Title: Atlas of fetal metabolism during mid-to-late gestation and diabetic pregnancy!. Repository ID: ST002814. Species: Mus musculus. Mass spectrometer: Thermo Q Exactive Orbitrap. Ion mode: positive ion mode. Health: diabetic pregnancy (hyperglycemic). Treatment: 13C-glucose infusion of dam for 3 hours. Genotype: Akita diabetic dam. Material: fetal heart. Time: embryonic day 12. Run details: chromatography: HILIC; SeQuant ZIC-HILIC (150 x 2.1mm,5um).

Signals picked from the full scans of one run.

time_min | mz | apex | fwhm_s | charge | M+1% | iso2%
27.07 | 171.0530 | 6.4e3 | 104 | - | - | -
27.07 | 162.1123 | 4.6e3 | 52 | - | - | -
27.07 | 254.1493 | 4.0e3 | 59 | - | - | -
27.13 | 171.1048 | 6.8e3 | 69 | - | - | -
27.13 | 252.2063 | 5.6e3 | 45 | - | - | -
27.13 | 294.1326 | 5.1e3 | 31 | - | - | -
27.13 | 157.1334 | 4.8e3 | 69 | - | - | -
27.13 | 268.1537 | 4.5e3 | 90 | - | - | -
27.13 | 148.0966 | 4.3e3 | 31 | - | - | -
27.18 | 212.1205 | 6.7e3 | 76 | - | - | -
27.18 | 209.1532 | 4.6e3 | 66 | - | - | -
27.24 | 104.0826 | 4.4e3 | 42 | - | - | -
27.30 | 91.0546 | 4.1e3 | 21 | - | - | -
27.30 | 323.1693 | 3.9e3 | 17 | - | - | -
27.42 | 212.0128 | 2.9e4 | 79 | - | - | -
27.42 | 371.3147 | 4.1e3 | 17 | - | - | -
27.47 | 190.1165 | 3.9e3 | 20 | - | - | -
27.59 | 333.1888 | 4.3e3 | 24 | - | - | -
27.64 | 298.2735 | 5.6e3 | 24 | - | - | -
27.70 | 212.1268 | 5.2e4 | 24 | - | - | -
